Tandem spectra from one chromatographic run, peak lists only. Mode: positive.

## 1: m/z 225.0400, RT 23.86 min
91.9939:6
97.9206:7
118.8365:7
179.1981:6
197.0973:12
198.9717:16
207.1481:10
209.0292:100
211.0084:64
214.9859:13
216.9825:49
217.9814:10

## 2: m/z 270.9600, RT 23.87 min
158.1545:76
159.1497:100
207.1055:10

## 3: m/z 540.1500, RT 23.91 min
123.0453:2
283.0643:8
284.1641:5
285.2246:6
327.2639:4
380.0724:2
408.4826:2
435.4124:3
436.3394:2
437.3806:3
441.3415:2
455.2360:2
459.5059:4
461.2713:4
464.0648:3
465.4042:2
477.3594:30
480.3804:6
482.2159:11
495.4294:26
504.5082:3
505.3551:4
506.3862:3
507.1647:30
521.5229:7
522.5713:49
523.2458:100
524.0984:4

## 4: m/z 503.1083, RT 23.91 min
147.0658:8
149.0450:100
167.0556:21
221.0844:20
225.0428:2
239.0950:9
281.0515:58
299.0622:75
326.9659:12
341.0184:14
344.9767:46
359.0289:19
415.0372:38

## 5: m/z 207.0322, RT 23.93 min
125.0713:37
133.1019:1
147.1163:1
164.9306:3
176.9849:1
178.9646:5
189.0922:1
189.1625:1
191.0012:6
192.9801:4
196.9756:11
198.9547:1
207.0328:100

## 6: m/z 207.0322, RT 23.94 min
109.0973:5
113.0838:2
125.1532:30
133.0239:4
135.0282:7
145.0763:7
147.1733:20
149.1143:3
151.1211:15
163.1347:9
165.1042:26
165.9594:6
179.1112:7
180.9529:9
189.1850:60
190.0138:9
191.0175:4
192.9012:100
194.0140:4
194.8554:4
197.0030:35

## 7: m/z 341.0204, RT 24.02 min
91.0577:2
95.0859:3
97.1015:2
109.1012:2
324.0064:2
324.9871:69
341.0154:100

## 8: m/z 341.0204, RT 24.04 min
109.0357:12
113.1445:9
137.1270:14
139.1692:9
151.1435:8
179.1297:8
211.0368:7
235.2040:9
247.1906:8
248.2490:11
253.1841:9
257.2414:7
265.2337:7
266.2706:16
267.2946:30
281.2239:70
283.0696:11
285.2473:19
296.2860:8
299.1606:29
300.1006:8
305.1130:19
322.3318:20
323.2930:75
324.1964:22
325.0298:100
325.9673:64
332.3632:7

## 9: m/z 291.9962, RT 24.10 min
131.0832:16
133.0426:11
137.9626:7
147.0928:12
152.1293:13
158.1234:13
163.0555:7
175.1199:18
178.1591:29
179.0948:13
204.1352:16
221.2497:10
222.2662:8
228.1378:11
229.1532:25
232.1898:88
247.1182:21
249.3066:11
250.9534:10
255.1134:15
256.1999:38
257.1451:18
258.9326:10
263.3293:24
264.2202:21
273.2898:71
274.2515:81
275.2201:100

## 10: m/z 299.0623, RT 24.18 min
113.1387:2
115.0950:3
127.0972:3
137.0540:3
165.0563:3
184.1133:3
187.1258:3
195.0960:3
199.1309:9
201.2237:4
203.0673:4
208.9510:5
211.2232:2
221.1396:2
225.2298:2
239.1790:11
253.2793:15
254.1524:4
257.2125:9
258.0917:3
263.1543:3
264.1367:4
267.2650:5
280.3319:8
281.1900:58
282.1311:14
283.0162:100
284.2386:3

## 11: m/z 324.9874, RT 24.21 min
309.9631:1
324.9869:100

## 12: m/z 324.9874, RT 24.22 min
81.0414:4
113.1113:5
123.1102:6
137.0719:12
151.1963:6
165.0889:6
179.1603:4
196.0809:4
197.1514:4
211.2053:7
212.9836:6
219.0205:7
227.2156:4
235.2480:5
237.2185:13
251.1617:6
264.3315:6
265.0942:9
267.0622:8
268.0253:5
279.2405:25
280.3333:12
281.2203:10
284.0745:8
289.2784:19
306.2943:18
307.2952:100
308.2587:11

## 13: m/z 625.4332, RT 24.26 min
219.1193:77
339.3472:20
341.3143:16
361.1375:11
369.1985:13
370.1709:10
371.1661:12
411.2476:10
437.2513:13
440.4188:21
444.2300:12
446.1923:10
466.5524:11
495.2976:10
519.1732:11
527.4802:9
537.4691:19
561.9728:27
562.8416:25
565.2717:31
567.3237:36
569.2803:9
579.5507:16
580.4469:23
591.2678:9
606.7692:32
607.5572:100
608.6140:29

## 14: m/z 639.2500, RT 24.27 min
180.2233:4
195.1053:5
357.0758:5
372.1862:12
373.1812:19
374.1918:11
383.3253:7
395.1943:6
401.4261:5
407.2575:6
454.3163:11
483.5417:4
501.5141:5
522.2238:6
523.4699:10
563.4062:7
575.3698:13
576.4958:15
579.3031:14
581.2917:21
582.3286:77
583.3027:100
584.3902:4
593.6624:31
594.5240:30
620.4952:14
621.4600:42
622.4447:7

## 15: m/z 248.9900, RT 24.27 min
205.0290:2
225.0446:2
226.0432:14
238.9683:4
248.9888:100

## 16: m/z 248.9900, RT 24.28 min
113.0868:4
115.1094:4
123.0667:5
135.0876:4
136.1271:6
137.1732:7
149.1525:14
150.8765:5
154.9983:5
161.1312:9
163.0578:7
165.1663:6
173.2106:25
176.1065:18
179.1002:4
185.0984:5
187.0952:4
189.0823:10
192.2481:3
193.1571:6
201.2534:4
202.9920:21
205.1402:21
207.0406:33
208.1052:100
231.1600:56
232.1802:8
238.9320:3

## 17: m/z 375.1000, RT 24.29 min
234.1843:7
268.9971:10
270.9955:9
287.0068:62
288.0079:29
289.0041:96
303.0584:6
359.0655:100

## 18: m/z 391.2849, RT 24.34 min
113.0643:30
148.9431:82
166.9607:18
261.0562:22
279.0928:100
373.2493:11

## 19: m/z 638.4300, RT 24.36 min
371.1830:2
372.2041:2
373.1597:5
525.3353:3
526.3365:2
557.4518:3
575.4957:5
580.1883:3
581.2958:12
582.2819:100
583.3393:5
593.5286:8
620.4559:11
621.4604:3

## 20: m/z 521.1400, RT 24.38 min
281.0344:19
281.9965:8
283.0355:27
461.4782:2
475.3182:6
476.3895:4
502.4943:5
503.4333:14
505.1023:100

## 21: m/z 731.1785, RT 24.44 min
183.9675:91
195.0683:12
339.3335:23
362.8824:14
379.1993:15
392.3286:18
472.4370:13
475.1894:50
530.3379:14
543.4037:19
546.4429:19
555.3987:15
602.6418:16
611.2869:14
633.6221:24
637.5440:14
644.5898:13
649.4091:13
671.4980:59
672.6704:17
675.5082:32
685.5619:26
686.3346:15
687.7323:32
695.9429:15
712.8242:80
713.6775:100
714.6638:60

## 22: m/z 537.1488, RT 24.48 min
147.0650:4
149.0449:83
150.0441:17
167.0554:16
168.0556:3
221.0850:12
222.0849:8
223.0637:11
224.0630:8
225.0412:4
239.0952:7
240.0943:4
281.0516:67
282.0519:80
299.0621:90
300.0627:100
326.9670:5
327.9662:6
341.0179:9
342.0190:13
344.9759:17
345.9768:26
359.0285:13
360.0284:22
415.0369:21
416.0374:73
478.8647:3
504.1118:3

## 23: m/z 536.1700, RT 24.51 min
147.0658:4
149.0451:48
167.0555:10
221.0845:11
223.0637:11
239.0956:5
281.0516:76
297.0826:2
299.0623:100
326.9661:4
341.0185:11
344.9769:14
355.0722:2
359.0291:15
415.0374:58
503.1082:7

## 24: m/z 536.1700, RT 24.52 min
280.9837:23
503.0836:36
519.0809:100
519.8509:2

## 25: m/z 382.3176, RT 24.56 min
103.0462:100
151.0159:3
152.0418:3
175.0400:65
184.2014:2
193.1047:2
196.1405:3
222.2379:3
242.7777:2
267.0081:6
277.3024:2
284.2887:3
319.1820:3
322.2005:3
323.2546:4
324.1264:5
325.1041:4
327.1206:2
337.2019:28
338.2408:4
346.2442:4
347.3458:5
364.3134:36
365.2355:10
382.3156:12

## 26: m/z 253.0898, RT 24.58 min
97.0847:2
123.1340:4
127.1331:2
169.0728:10
175.1289:4
177.1159:5
179.0495:3
183.1310:3
189.1421:3
192.9883:14
194.2057:2
195.0369:64
196.9583:16
207.2103:15
209.1750:2
210.9787:73
217.2264:27
235.1724:100
236.1683:7

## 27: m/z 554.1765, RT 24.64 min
123.1257:5
223.1417:7
281.2209:5
287.2072:5
295.2125:7
371.0926:53
371.9177:5
381.3673:5
403.3951:6
423.3758:5
431.3242:8
449.2225:6
465.4401:5
473.3671:18
477.7064:5
490.4005:8
491.4195:58
493.4409:5
494.4045:8
496.5258:7
508.4311:26
509.3328:93
510.4276:24
517.8609:5
519.4910:17
535.7361:22
536.4341:43
537.4773:100

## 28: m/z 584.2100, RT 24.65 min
223.1116:3
225.0541:3
357.1271:5
371.1122:31
372.1301:27
373.1103:100
521.1618:15
539.0862:2

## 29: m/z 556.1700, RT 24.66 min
195.1341:10
269.2934:13
283.3296:21
311.2560:31
337.2271:12
357.3703:10
369.1685:20
371.1584:28
373.1002:22
381.2408:12
393.3106:11
424.4539:11
429.4660:11
437.2393:18
457.3956:11
465.3063:13
467.9326:14
475.4724:22
492.6877:28
493.4395:93
496.3710:38
510.3944:30
511.4211:87
521.4180:11
537.8635:46
538.5214:84
539.3949:100
547.6061:54

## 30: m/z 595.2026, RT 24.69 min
184.0680:49
185.0167:11
289.1923:9
313.1473:12
350.3242:10
372.2144:20
407.2048:10
488.1024:19
493.4113:9
494.5587:17
497.2735:9
503.5776:12
509.7263:16
519.3350:15
521.2610:11
532.5219:35
534.2992:11
535.3385:39
537.1352:29
539.2955:29
549.8983:17
550.6050:16
553.3506:10
559.5430:23
577.1771:100
577.9890:20
578.7642:13
586.6665:17

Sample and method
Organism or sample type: Mus musculus
Instrument: LTQ Orbitrap Velos
Study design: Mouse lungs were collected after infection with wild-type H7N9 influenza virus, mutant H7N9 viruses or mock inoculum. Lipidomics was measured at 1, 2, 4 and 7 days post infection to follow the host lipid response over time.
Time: 2 days
Treatment: mock infection (PBS)
Material: lung
Method: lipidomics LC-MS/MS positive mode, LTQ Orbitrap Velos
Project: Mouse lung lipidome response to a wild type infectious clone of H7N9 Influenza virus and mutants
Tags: omics, lipidomics, H7N9
